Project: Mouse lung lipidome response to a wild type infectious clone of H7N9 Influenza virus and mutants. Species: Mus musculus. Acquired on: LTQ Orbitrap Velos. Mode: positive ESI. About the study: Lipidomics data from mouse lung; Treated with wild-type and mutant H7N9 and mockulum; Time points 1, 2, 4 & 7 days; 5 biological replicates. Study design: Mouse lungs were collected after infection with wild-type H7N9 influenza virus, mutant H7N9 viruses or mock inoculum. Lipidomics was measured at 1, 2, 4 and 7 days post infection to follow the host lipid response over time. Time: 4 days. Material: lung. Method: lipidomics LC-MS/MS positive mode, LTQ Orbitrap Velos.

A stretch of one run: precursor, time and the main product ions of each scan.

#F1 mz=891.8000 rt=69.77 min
[549.596,29%]
[552.635,32%]
[575.624,38%]
[576.678,73%]
[577.597,34%]
[578.784,57%]
[591.669,56%]
[592.596,85%]
[603.608,37%]
[609.709,52%]
[611.708,71%]
[618.075,30%]
[620.735,84%]
[621.676,26%]
[623.581,34%]
[856.977,36%]
[873.915,31%]
[874.951,100%]

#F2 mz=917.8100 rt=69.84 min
[550.642,29%]
[551.683,27%]
[575.547,53%]
[576.558,29%]
[597.650,28%]
[601.689,54%]
[602.694,30%]
[604.673,30%]
[618.584,93%]
[619.776,27%]
[634.786,29%]
[635.692,54%]
[660.697,66%]
[661.773,49%]
[663.656,29%]
[858.840,48%]
[900.102,100%]
[901.017,83%]

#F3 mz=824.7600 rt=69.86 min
[522.559,3%]
[523.566,14%]
[524.553,30%]
[525.549,27%]
[549.584,31%]
[550.568,94%]
[551.588,100%]
[552.604,34%]
[553.604,29%]
[577.601,9%]
[578.596,29%]
[579.585,42%]
[806.910,2%]
[807.840,13%]

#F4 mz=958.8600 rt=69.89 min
[309.252,90%]
[311.353,88%]
[552.660,33%]
[575.641,40%]
[576.626,77%]
[577.734,43%]
[605.873,28%]
[616.945,33%]
[617.647,54%]
[643.921,29%]
[675.700,57%]
[676.740,68%]
[702.880,42%]
[895.890,64%]
[901.106,29%]
[922.894,40%]
[940.015,43%]
[941.072,100%]

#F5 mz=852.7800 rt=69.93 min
[550.568,9%]
[551.534,36%]
[552.551,38%]
[553.587,44%]
[554.548,36%]
[555.652,18%]
[571.628,9%]
[573.597,9%]
[575.721,12%]
[576.589,26%]
[577.558,62%]
[578.593,100%]
[579.588,87%]
[580.602,35%]
[581.647,32%]
[597.626,31%]
[599.560,10%]
[835.882,27%]

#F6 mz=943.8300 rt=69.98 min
[578.664,40%]
[601.781,31%]
[603.160,29%]
[603.823,16%]
[604.717,22%]
[614.859,17%]
[615.618,29%]
[641.568,26%]
[661.666,48%]
[663.555,24%]
[687.854,58%]
[769.751,21%]
[884.039,31%]
[884.973,28%]
[897.881,23%]
[925.276,28%]
[926.101,100%]
[926.956,31%]

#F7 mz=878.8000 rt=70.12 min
[575.484,8%]
[576.661,22%]
[577.595,55%]
[578.597,78%]
[579.620,74%]
[580.626,46%]
[581.647,30%]
[597.561,26%]
[599.688,18%]
[602.704,20%]
[603.623,50%]
[604.624,76%]
[605.616,59%]
[606.675,20%]
[623.575,26%]
[843.899,13%]
[860.860,8%]
[861.909,100%]

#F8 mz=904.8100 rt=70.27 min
[579.624,10%]
[580.593,8%]
[601.624,11%]
[602.600,18%]
[603.604,29%]
[604.585,34%]
[605.625,33%]
[606.615,21%]
[607.631,14%]
[621.528,9%]
[623.538,26%]
[625.585,16%]
[630.641,14%]
[631.589,14%]
[649.591,17%]
[869.850,10%]
[886.877,10%]
[887.886,100%]

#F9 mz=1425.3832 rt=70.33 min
[296.854,15%]
[324.845,39%]
[326.033,22%]
[341.963,21%]
[355.193,21%]
[397.186,12%]
[429.105,11%]
[430.129,18%]
[489.179,10%]
[503.083,100%]
[574.505,15%]
[848.546,34%]
[849.717,70%]
[1128.080,14%]
[1200.657,25%]
[1385.635,22%]

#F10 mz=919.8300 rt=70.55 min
[552.732,30%]
[577.661,17%]
[578.803,19%]
[602.462,18%]
[604.591,21%]
[618.729,25%]
[619.654,62%]
[620.657,23%]
[621.779,21%]
[622.702,24%]
[623.687,29%]
[637.768,28%]
[639.685,36%]
[662.750,35%]
[663.654,27%]
[676.102,23%]
[901.891,100%]
[903.045,41%]

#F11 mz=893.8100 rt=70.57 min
[467.433,23%]
[551.550,25%]
[554.200,23%]
[554.805,18%]
[578.543,44%]
[593.730,46%]
[594.656,51%]
[597.604,28%]
[602.632,34%]
[611.548,68%]
[613.643,38%]
[619.622,28%]
[620.631,100%]
[623.614,45%]
[637.578,51%]
[830.946,21%]
[875.633,56%]
[876.904,21%]

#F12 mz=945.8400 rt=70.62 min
[350.405,25%]
[351.320,14%]
[577.541,56%]
[578.525,75%]
[603.500,40%]
[604.612,67%]
[617.551,15%]
[618.672,14%]
[630.658,32%]
[646.648,15%]
[662.666,35%]
[663.685,93%]
[689.645,71%]
[859.781,14%]
[882.958,18%]
[885.781,29%]
[910.029,17%]
[927.816,100%]

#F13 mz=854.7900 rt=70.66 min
[551.617,5%]
[552.602,21%]
[553.565,30%]
[554.585,43%]
[555.591,14%]
[571.615,3%]
[573.578,5%]
[577.608,8%]
[578.646,20%]
[579.584,68%]
[580.592,100%]
[581.597,64%]
[583.570,4%]
[599.552,23%]
[608.821,3%]
[609.706,3%]
[836.921,5%]
[838.040,11%]

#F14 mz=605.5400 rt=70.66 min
[135.110,13%]
[149.121,10%]
[151.167,6%]
[163.161,6%]
[165.167,5%]
[247.291,27%]
[248.265,23%]
[265.287,100%]
[266.267,89%]
[267.252,13%]
[321.319,15%]
[322.304,17%]
[339.314,15%]
[340.330,23%]
[341.315,6%]
[530.594,25%]
[531.558,7%]
[548.598,5%]

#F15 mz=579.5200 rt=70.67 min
[123.108,9%]
[135.047,13%]
[137.074,10%]
[149.059,9%]
[151.116,9%]
[165.128,8%]
[239.209,56%]
[240.196,43%]
[247.213,24%]
[248.220,24%]
[265.216,95%]
[266.220,100%]
[267.243,18%]
[313.240,10%]
[314.278,13%]
[321.250,13%]
[322.266,19%]
[504.531,17%]

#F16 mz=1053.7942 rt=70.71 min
[603.471,5%]
[672.767,9%]
[708.724,9%]
[743.721,4%]
[747.583,6%]
[907.962,13%]
[941.853,4%]
[979.800,8%]
[992.088,5%]
[993.652,15%]
[994.331,15%]
[996.177,15%]
[1018.050,9%]
[1020.232,5%]
[1023.190,6%]
[1035.198,42%]
[1036.137,100%]
[1037.098,14%]

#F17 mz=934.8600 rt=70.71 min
[137.026,7%]
[172.887,7%]
[245.161,8%]
[267.144,7%]
[283.262,62%]
[311.293,100%]
[420.297,9%]
[483.174,8%]
[624.512,12%]
[629.543,9%]
[630.555,15%]
[652.531,25%]
[713.741,9%]
[773.048,7%]
[790.463,8%]
[797.294,7%]
[797.572,8%]
[811.063,8%]

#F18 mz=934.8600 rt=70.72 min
[283.275,16%]
[311.304,48%]
[619.690,18%]
[623.644,20%]
[624.707,41%]
[625.607,15%]
[626.675,29%]
[630.703,15%]
[635.614,18%]
[649.629,7%]
[650.637,8%]
[651.746,37%]
[652.623,100%]
[653.724,10%]
[654.653,27%]
[889.898,7%]
[916.857,28%]
[917.955,14%]

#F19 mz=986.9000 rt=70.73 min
[576.525,8%]
[577.533,24%]
[578.577,22%]
[603.671,37%]
[604.676,55%]
[605.581,15%]
[702.637,12%]
[703.701,30%]
[704.692,25%]
[730.676,6%]
[840.907,6%]
[913.331,8%]
[926.865,18%]
[928.441,8%]
[942.191,11%]
[950.294,10%]
[968.997,100%]
[970.021,8%]

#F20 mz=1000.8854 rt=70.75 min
[601.676,14%]
[605.737,21%]
[655.803,23%]
[746.945,15%]
[801.729,12%]
[826.933,16%]
[838.833,30%]
[870.837,14%]
[877.819,16%]
[900.928,18%]
[926.688,14%]
[940.933,19%]
[942.294,21%]
[956.087,18%]
[982.334,37%]
[982.976,100%]
[984.049,59%]
[985.034,13%]

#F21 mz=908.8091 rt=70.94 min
[597.630,2%]
[599.660,2%]
[601.663,5%]
[603.690,10%]
[604.716,4%]
[605.725,3%]
[623.714,46%]
[624.695,14%]
[625.667,100%]
[626.618,32%]
[627.619,28%]
[628.630,9%]
[651.633,8%]
[652.641,3%]

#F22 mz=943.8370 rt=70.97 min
[601.541,19%]
[618.601,14%]
[619.815,15%]
[620.653,25%]
[621.650,20%]
[622.725,19%]
[627.715,16%]
[630.734,31%]
[641.834,10%]
[642.635,10%]
[645.540,11%]
[646.763,10%]
[648.630,13%]
[800.124,13%]
[815.752,12%]
[866.204,12%]
[926.025,28%]
[926.962,100%]

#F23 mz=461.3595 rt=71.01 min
[83.092,5%]
[85.107,34%]
[99.106,31%]
[141.069,70%]
[148.983,15%]
[155.048,48%]
[167.023,3%]
[287.146,2%]
[289.096,100%]
[289.843,3%]
[303.074,90%]
[307.158,42%]
[321.202,33%]
[387.248,4%]
[403.256,2%]
[405.230,5%]
[443.468,16%]

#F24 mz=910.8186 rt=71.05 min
[184.071,48%]
[223.793,36%]
[280.831,38%]
[330.147,37%]
[414.025,37%]
[462.362,37%]
[477.407,34%]
[565.983,32%]
[603.106,33%]
[606.542,35%]
[625.514,59%]
[626.513,80%]
[627.514,77%]
[629.534,45%]
[654.610,100%]
[806.627,38%]
[863.811,39%]
[890.256,32%]

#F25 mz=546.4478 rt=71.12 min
[353.046,3%]
[423.339,2%]
[447.306,100%]
[448.275,3%]
[453.371,2%]
[465.394,5%]
[470.390,3%]
[472.351,2%]
[483.418,4%]
[486.473,3%]
[488.416,5%]
[490.450,2%]
[501.388,3%]
[510.841,3%]
[511.852,2%]
[527.505,17%]
[528.448,32%]
[529.398,38%]

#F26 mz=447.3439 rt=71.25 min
[85.103,18%]
[99.098,14%]
[141.116,71%]
[149.012,6%]
[289.100,100%]
[307.190,33%]

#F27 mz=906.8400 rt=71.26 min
[95.085,27%]
[96.089,8%]
[97.101,15%]
[109.101,22%]
[121.101,13%]
[123.116,11%]
[135.116,12%]
[265.251,19%]
[266.255,16%]
[578.519,16%]
[579.523,17%]
[603.533,12%]
[604.535,40%]
[605.542,65%]
[606.551,87%]
[607.554,100%]
[632.566,15%]
[633.570,20%]

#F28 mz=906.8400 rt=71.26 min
[577.643,8%]
[578.608,20%]
[579.628,15%]
[603.668,18%]
[604.676,55%]
[605.671,72%]
[606.634,100%]
[607.596,75%]
[631.603,6%]
[632.638,19%]
[633.636,16%]
[888.910,12%]
[889.896,23%]

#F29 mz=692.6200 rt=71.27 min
[243.197,3%]
[369.400,39%]
[370.401,100%]
[371.361,73%]
[372.315,4%]
[551.599,3%]
[575.752,3%]
[632.606,6%]
[634.750,3%]
[636.582,2%]
[646.109,4%]
[648.761,3%]
[652.233,4%]
[657.697,7%]
[674.041,4%]
[674.750,27%]
[675.682,60%]
[676.605,3%]

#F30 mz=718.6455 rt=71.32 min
[184.041,100%]
[336.286,5%]
[380.420,5%]
[444.175,6%]
[478.687,10%]
[577.658,69%]
[598.666,5%]
[619.632,10%]
[637.158,6%]
[656.866,5%]
[658.418,12%]
[660.662,5%]
[674.724,6%]
[682.825,12%]
[688.909,7%]
[700.165,23%]
[700.911,83%]
[701.682,22%]

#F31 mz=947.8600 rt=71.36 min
[580.768,81%]
[602.714,66%]
[604.536,42%]
[605.665,41%]
[620.702,45%]
[627.459,41%]
[632.712,36%]
[651.617,38%]
[663.699,72%]
[665.697,60%]
[667.800,36%]
[690.854,58%]
[691.833,82%]
[798.941,39%]
[864.003,37%]
[884.962,43%]
[929.867,100%]
[930.847,56%]

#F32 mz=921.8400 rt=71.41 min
[583.757,26%]
[591.753,33%]
[605.725,37%]
[606.632,73%]
[620.755,90%]
[621.692,32%]
[622.708,73%]
[623.530,28%]
[625.693,27%]
[629.237,26%]
[637.724,26%]
[639.581,60%]
[805.499,31%]
[848.059,25%]
[861.920,30%]
[886.365,34%]
[904.003,100%]
[905.006,47%]

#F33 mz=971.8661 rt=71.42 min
[577.691,11%]
[605.744,12%]
[621.757,7%]
[657.782,8%]
[669.789,10%]
[670.881,8%]
[671.852,12%]
[687.696,18%]
[689.855,13%]
[707.808,9%]
[811.880,8%]
[844.629,8%]
[910.136,9%]
[911.946,13%]
[913.996,7%]
[935.987,7%]
[953.969,100%]
[954.984,83%]

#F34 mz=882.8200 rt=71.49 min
[577.652,8%]
[578.557,20%]
[579.573,65%]
[580.573,100%]
[581.568,73%]
[582.566,47%]
[583.570,32%]
[599.521,19%]
[600.671,4%]
[601.565,10%]
[605.681,3%]
[606.644,20%]
[607.606,58%]
[608.586,77%]
[609.610,56%]
[627.600,24%]
[864.885,5%]
[865.886,14%]

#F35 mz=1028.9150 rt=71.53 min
[334.216,5%]
[603.636,10%]
[605.830,10%]
[757.768,9%]
[842.768,5%]
[887.881,7%]
[925.447,7%]
[966.089,10%]
[967.351,6%]
[968.916,21%]
[970.216,6%]
[971.042,6%]
[984.143,8%]
[992.910,7%]
[994.097,11%]
[998.956,41%]
[1010.996,100%]
[1011.913,32%]

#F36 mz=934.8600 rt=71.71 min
[603.753,12%]
[604.658,25%]
[605.662,38%]
[606.643,36%]
[607.706,20%]
[608.673,16%]
[609.715,11%]
[619.735,10%]
[631.720,26%]
[632.625,33%]
[633.661,59%]
[634.669,44%]
[635.657,52%]
[636.781,19%]
[637.701,10%]
[899.802,23%]
[917.023,14%]
[917.933,100%]

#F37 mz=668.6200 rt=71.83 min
[244.223,2%]
[283.349,3%]
[311.347,5%]
[369.389,38%]
[370.386,100%]
[371.390,72%]
[533.667,2%]
[551.446,2%]
[594.735,4%]
[605.605,4%]
[608.643,3%]
[623.585,5%]
[633.657,3%]
[650.721,14%]
[651.694,15%]

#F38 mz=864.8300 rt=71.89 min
[537.538,43%]
[549.547,7%]
[551.600,14%]
[563.565,100%]
[564.612,31%]
[565.576,54%]
[577.574,50%]
[578.593,7%]
[579.655,8%]
[589.685,7%]
[590.700,16%]
[591.663,88%]
[605.614,10%]
[619.617,4%]
[805.736,6%]
[829.734,6%]
[846.964,11%]
[847.976,31%]

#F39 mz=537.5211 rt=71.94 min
[113.037,5%]
[127.120,7%]
[141.023,8%]
[151.084,4%]
[155.177,12%]
[169.208,8%]
[179.226,4%]
[183.178,4%]
[225.231,18%]
[281.235,63%]
[282.122,12%]
[297.338,16%]
[299.289,3%]
[481.365,3%]
[504.139,36%]
[505.532,2%]
[520.019,100%]
[520.936,9%]

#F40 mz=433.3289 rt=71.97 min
[85.102,34%]
[99.101,16%]
[127.126,59%]
[141.099,67%]
[149.006,21%]
[209.011,2%]
[210.963,2%]
[275.100,94%]
[289.130,100%]
[293.192,26%]
[307.194,25%]
[318.940,4%]
[320.947,22%]
[322.956,15%]
[387.426,2%]
[414.409,4%]
[415.411,16%]
[416.344,4%]

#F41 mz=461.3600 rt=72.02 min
[85.083,25%]
[99.089,32%]
[113.116,4%]
[141.049,65%]
[148.976,13%]
[155.072,48%]
[167.070,3%]
[289.100,100%]
[303.069,80%]
[307.143,43%]
[321.185,29%]
[387.172,3%]
[405.276,4%]
[443.412,21%]
[444.279,3%]

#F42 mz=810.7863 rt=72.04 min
[184.072,51%]
[495.485,7%]
[509.498,19%]
[523.547,25%]
[537.643,100%]
[551.540,49%]
[565.654,16%]
[627.742,6%]
[669.627,13%]
[711.581,5%]
[747.854,5%]
[750.720,8%]
[751.683,36%]
[752.725,11%]
[775.882,8%]
[792.100,5%]
[792.891,44%]
[793.759,33%]

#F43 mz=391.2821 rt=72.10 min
[113.044,29%]
[148.959,95%]
[166.965,20%]
[261.019,19%]
[279.123,100%]
[373.351,10%]

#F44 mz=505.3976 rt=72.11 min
[253.126,6%]
[269.214,5%]
[281.224,7%]
[283.108,8%]
[405.319,6%]
[417.239,9%]
[431.392,8%]
[445.480,20%]
[447.433,22%]
[459.559,5%]
[460.494,15%]
[469.503,11%]
[470.415,9%]
[486.720,15%]
[487.505,100%]
[488.454,30%]
[489.243,5%]
[496.885,7%]

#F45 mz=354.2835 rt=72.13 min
[103.081,100%]
[175.091,72%]
[336.404,8%]
[337.256,34%]

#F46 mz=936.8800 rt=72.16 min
[580.665,8%]
[605.607,16%]
[606.656,37%]
[607.651,50%]
[608.594,55%]
[609.644,37%]
[621.634,25%]
[632.638,17%]
[633.674,29%]
[634.663,73%]
[635.650,100%]
[636.699,65%]
[637.677,42%]
[662.720,11%]
[663.698,9%]
[901.918,11%]
[918.900,22%]
[919.913,68%]

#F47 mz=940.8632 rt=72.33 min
[626.609,7%]
[628.626,14%]
[629.608,12%]
[630.762,10%]
[654.664,7%]
[655.641,23%]
[656.687,26%]
[657.633,22%]
[658.677,14%]
[683.629,7%]
[684.707,7%]
[726.797,6%]
[880.849,18%]
[881.952,8%]
[883.067,10%]
[905.063,6%]
[922.935,100%]
[923.937,40%]

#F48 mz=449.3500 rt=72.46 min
[86.115,10%]
[99.072,20%]
[100.077,14%]
[141.071,79%]
[142.081,73%]
[143.139,18%]
[289.253,35%]
[290.191,87%]
[291.147,100%]
[307.198,9%]
[308.162,34%]
[309.137,42%]
[389.243,10%]
[391.365,12%]
[413.438,10%]
[430.744,9%]
[431.405,69%]
[432.349,9%]

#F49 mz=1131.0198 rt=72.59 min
[549.537,13%]
[551.624,12%]
[575.664,48%]
[577.577,93%]
[578.731,5%]
[601.604,14%]
[603.582,46%]
[605.708,8%]
[829.892,14%]
[831.868,69%]
[833.778,5%]
[857.256,5%]
[857.897,100%]
[859.852,10%]
[874.831,4%]
[878.696,4%]
[1113.232,11%]
[1114.173,9%]

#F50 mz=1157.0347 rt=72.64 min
[575.610,27%]
[577.561,37%]
[601.647,44%]
[603.585,61%]
[605.647,10%]
[829.844,3%]
[855.858,16%]
[857.871,100%]
[858.998,3%]
[859.909,8%]
[883.882,52%]
[885.884,8%]
[1092.039,3%]
[1112.263,2%]
[1121.792,6%]
[1138.303,8%]
[1139.292,10%]
[1140.224,7%]

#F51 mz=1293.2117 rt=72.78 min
[880.120,19%]
[993.945,13%]
[1038.151,11%]
[1040.887,20%]
[1041.835,100%]
[1042.721,13%]
[1050.258,15%]
[1072.889,12%]
[1081.936,26%]
[1101.966,14%]
[1216.489,17%]
[1233.750,30%]
[1250.512,25%]
[1259.304,27%]
[1262.471,14%]
[1264.280,21%]
[1275.438,15%]
[1276.387,89%]

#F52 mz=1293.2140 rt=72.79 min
[806.991,14%]
[829.353,10%]
[1016.894,11%]
[1040.583,14%]
[1041.933,30%]
[1092.219,10%]
[1121.186,10%]
[1152.162,11%]
[1183.422,14%]
[1230.442,24%]
[1233.280,60%]
[1235.481,38%]
[1238.141,13%]
[1257.416,22%]
[1258.482,13%]
[1259.318,12%]
[1264.035,17%]
[1275.293,100%]

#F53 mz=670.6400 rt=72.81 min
[369.367,16%]
[370.304,18%]
[371.261,13%]
[414.353,11%]
[523.459,10%]
[553.599,8%]
[572.612,9%]
[589.520,23%]
[594.526,15%]
[595.496,8%]
[607.443,10%]
[610.470,13%]
[611.513,14%]
[612.513,22%]
[625.659,9%]
[635.572,19%]
[652.592,100%]
[653.521,53%]

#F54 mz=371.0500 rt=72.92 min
[147.029,34%]
[161.104,51%]
[162.090,43%]
[190.191,31%]
[203.134,29%]
[204.138,30%]
[216.144,31%]
[233.260,29%]
[234.207,39%]
[243.191,42%]
[244.223,80%]
[258.222,48%]
[259.197,61%]
[260.232,43%]
[288.263,66%]
[328.949,95%]
[353.192,35%]
[355.090,100%]

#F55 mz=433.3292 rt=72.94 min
[85.121,31%]
[99.063,13%]
[127.066,57%]
[141.072,60%]
[148.946,18%]
[210.902,3%]
[273.776,3%]
[275.090,100%]
[289.087,88%]
[293.152,23%]
[307.164,26%]
[318.987,3%]
[320.935,23%]
[322.907,17%]
[397.407,3%]
[414.345,3%]
[415.323,15%]
[416.305,4%]

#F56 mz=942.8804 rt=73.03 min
[614.858,5%]
[641.692,4%]
[643.718,6%]
[659.651,5%]
[804.865,4%]
[812.590,6%]
[881.045,6%]
[882.920,24%]
[883.821,8%]
[884.952,9%]
[896.509,8%]
[901.003,6%]
[906.933,13%]
[908.126,9%]
[909.417,6%]
[911.087,10%]
[924.959,100%]
[925.897,36%]

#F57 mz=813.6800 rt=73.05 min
[184.029,100%]
[627.868,4%]
[628.656,17%]
[753.828,4%]
[755.924,2%]
[794.937,7%]
[795.847,47%]
[796.861,4%]

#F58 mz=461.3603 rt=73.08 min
[85.080,28%]
[99.071,31%]
[113.092,6%]
[141.072,68%]
[149.023,16%]
[155.168,51%]
[167.038,4%]
[289.088,100%]
[289.766,3%]
[303.088,83%]
[307.216,39%]
[321.201,33%]
[387.290,3%]
[401.312,2%]
[405.317,4%]
[419.248,2%]
[443.349,23%]
[444.231,2%]

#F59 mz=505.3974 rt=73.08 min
[123.038,4%]
[275.257,4%]
[283.086,5%]
[295.360,4%]
[365.313,4%]
[375.376,6%]
[417.249,10%]
[431.431,4%]
[445.432,10%]
[447.325,7%]
[460.418,14%]
[463.462,8%]
[469.493,11%]
[470.355,7%]
[486.567,9%]
[487.472,100%]
[488.427,21%]
[496.876,9%]

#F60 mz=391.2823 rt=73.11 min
[113.099,30%]
[148.992,100%]
[167.011,22%]
[261.021,20%]
[279.134,100%]
[373.320,10%]
[374.258,2%]
